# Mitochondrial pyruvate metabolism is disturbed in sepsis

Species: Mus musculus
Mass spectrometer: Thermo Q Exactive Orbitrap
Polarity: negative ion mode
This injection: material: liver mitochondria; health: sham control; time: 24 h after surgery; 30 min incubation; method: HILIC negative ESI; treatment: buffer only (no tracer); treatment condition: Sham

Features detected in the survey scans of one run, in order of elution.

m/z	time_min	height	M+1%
231.134	6.15	7.3e6	11
187.108	6.15	3.0e6	9
281.113	6.15	1.4e6	-
219.080	6.17	6.0e5	-
201.124	6.18	1.0e7	10
283.126	6.18	4.5e5	-
258.145	6.19	7.7e5	14
116.928	6.20	1.2e7	-
217.119	6.20	2.8e6	-
202.987	6.23	7.2e5	-
158.118	6.29	8.1e6	9
335.076	6.29	5.5e5	-
240.121	6.29	4.4e5	-
213.124	6.33	5.8e5	-
132.012	6.33	5.7e5	-
315.165	6.37	4.9e5	-
257.924	6.38	4.9e5	-
222.955	6.41	5.6e5	-
411.934	6.41	4.9e5	-
220.959	6.42	1.5e6	-
174.954	6.42	9.1e5	-
447.901	6.50	4.5e5	-
221.957	6.51	2.5e6	-
231.134	6.53	1.5e6	11
244.129	6.53	1.2e6	12
160.061	6.53	6.4e5	-
115.921	6.54	3.3e6	-
303.959	6.58	1.4e6	8
302.961	6.58	9.0e5	-
353.941	6.59	6.2e5	-
177.968	6.61	2.0e6	-
203.067	6.61	7.9e5	-
146.046	6.63	9.7e6	-
215.139	6.63	2.8e6	11
217.082	6.63	1.6e6	8
274.028	6.66	5.2e5	-
179.073	6.67	4.9e5	-
157.091	6.68	1.2e7	-
156.085	6.68	1.4e6	-
112.098	6.68	7.3e5	-
128.035	6.70	4.0e6	6
315.079	6.70	4.3e5	-
102.056	6.71	2.5e6	-
263.981	6.71	4.9e5	-
262.983	6.72	1.9e6	8
261.985	6.72	1.3e6	-
228.048	6.72	1.1e6	-
168.028	6.73	1.9e6	-
219.061	6.75	4.6e5	-
383.112	6.78	6.8e5	-
115.921	6.80	3.8e6	-
371.191	6.82	1.5e6	18
415.060	6.83	4.6e5	-
236.970	6.87	1.2e7	-
113.024	6.90	2.1e6	-
316.120	6.90	6.7e5	-
171.041	6.97	4.4e5	-
98.061	7.03	5.5e5	-
132.030	7.03	5.9e6	4
322.185	7.03	1.6e6	-
258.037	7.03	1.4e6	-
248.968	7.03	1.0e6	-
241.011	7.04	1.6e6	7
113.024	7.05	2.1e6	-
260.088	7.05	1.6e6	-
154.012	7.08	1.0e6	-
233.077	7.11	6.3e5	-
115.921	7.12	4.1e6	-
113.024	7.12	2.2e6	6
274.103	7.12	4.4e5	-
113.024	7.18	2.4e6	-
262.165	7.28	1.1e6	-
247.092	7.28	5.0e5	-
115.921	7.29	4.7e6	-
193.035	7.29	3.3e6	6
140.108	7.29	2.6e6	-
212.074	7.38	8.5e6	-
221.092	7.46	4.9e5	-
271.939	7.47	4.8e6	-
184.895	7.48	8.9e5	-
251.103	7.54	2.6e6	-
280.175	7.54	5.9e5	-
279.134	7.64	6.6e5	-
293.132	7.70	4.8e5	-
224.059	7.71	4.0e6	7
165.040	7.74	5.0e5	-
195.050	7.75	4.7e6	7
292.129	7.75	3.2e6	-
247.111	7.75	2.3e6	-
134.047	7.87	1.2e7	-
155.002	7.88	1.1e7	-
134.047	7.92	1.2e7	-
179.056	7.92	2.2e6	-
324.092	7.92	8.2e5	-
290.952	7.99	9.1e5	-
233.096	8.00	9.8e5	-
127.001	8.01	3.7e6	-
372.187	8.01	1.1e6	14
159.122	8.01	5.5e5	-
134.047	8.05	1.4e7	-
155.002	8.06	1.2e7	-
135.030	8.08	9.2e5	-
141.018	8.13	5.1e5	-
300.125	8.18	2.7e6	10
113.024	8.18	2.5e6	-
206.049	8.18	1.2e6	-
318.227	8.18	1.1e6	-
236.970	8.21	1.3e7	-
235.108	8.23	5.1e6	13
105.019	8.24	9.9e5	-
240.121	8.24	5.8e5	-
172.022	8.24	4.6e5	-
342.110	8.24	4.5e5	-
135.044	8.27	1.5e6	-
525.051	8.27	5.9e5	-
312.093	8.28	9.4e6	11
370.135	8.28	5.8e6	14
329.083	8.28	4.4e6	11
382.028	8.28	4.1e6	11
383.026	8.28	3.6e6	11
342.103	8.28	2.1e6	11
408.112	8.28	2.0e6	17
516.205	8.28	1.2e6	26
533.185	8.28	9.6e5	-
444.045	8.28	8.0e5	-
502.204	8.28	7.5e5	26
425.213	8.28	6.7e5	-
340.087	8.28	6.2e5	-
584.075	8.28	4.7e5	-
524.054	8.28	4.6e5	-
384.150	8.28	4.5e5	-
357.000	8.28	4.4e5	-
401.128	8.29	5.5e6	17
354.103	8.29	4.6e6	14
356.002	8.29	2.5e6	11
327.106	8.29	2.5e6	-
443.048	8.29	2.4e6	-
442.050	8.29	2.0e6	-
364.064	8.29	1.9e6	10
357.113	8.29	1.6e6	-
356.119	8.29	1.3e6	-
368.119	8.29	1.1e6	17
355.004	8.29	9.7e5	-
483.132	8.29	9.1e5	-
358.098	8.29	5.9e5	-
348.090	8.29	4.8e5	-
372.114	8.29	4.8e5	-
475.161	8.29	4.7e5	-
464.032	8.29	4.3e5	-
341.106	8.30	2.9e6	-
107.036	8.30	6.7e5	-
488.189	8.30	4.7e5	-
465.030	8.30	4.5e5	-
245.042	8.32	9.3e6	-
221.092	8.32	4.2e6	12
236.991	8.35	4.8e5	-
155.002	8.36	1.2e7	-
299.004	8.36	1.1e6	-
171.027	8.36	6.8e5	-
115.921	8.37	1.0e7	-
201.025	8.37	3.3e6	13
240.870	8.37	8.4e5	-
160.892	8.37	5.8e5	-
159.894	8.37	5.5e5	-
156.895	8.37	4.8e5	-
305.021	8.38	6.4e5	-
245.042	8.39	1.2e7	-
208.950	8.40	5.2e6	-
185.043	8.40	3.0e6	-
399.978	8.40	1.1e6	-
236.976	8.41	1.7e6	-
398.980	8.41	1.0e6	-
251.103	8.41	9.1e5	16
292.129	8.41	6.5e5	-
237.870	8.41	5.0e5	-
103.040	8.42	1.3e7	-
208.064	8.42	6.4e6	-
211.929	8.42	2.6e6	-
142.020	8.42	1.6e6	-
172.134	8.42	8.5e5	-
156.001	8.42	7.0e5	-
283.027	8.42	6.7e5	-
169.012	8.42	1.4e6	-
221.955	8.42	6.5e5	-
263.967	8.42	4.4e5	-
317.975	8.43	7.4e6	-
318.972	8.43	1.7e6	-
335.076	8.43	6.7e5	-
94.981	8.45	2.9e6	-
262.969	8.46	5.8e5	-
217.002	8.47	7.4e6	7
223.019	8.47	2.3e6	-
172.958	8.47	1.4e6	-
237.974	8.47	1.1e6	-
327.044	8.47	8.7e5	-
237.971	8.47	7.5e5	-
207.952	8.47	7.1e5	-
318.978	8.47	6.0e5	-
183.027	8.47	4.4e5	-
155.002	8.48	1.3e7	-
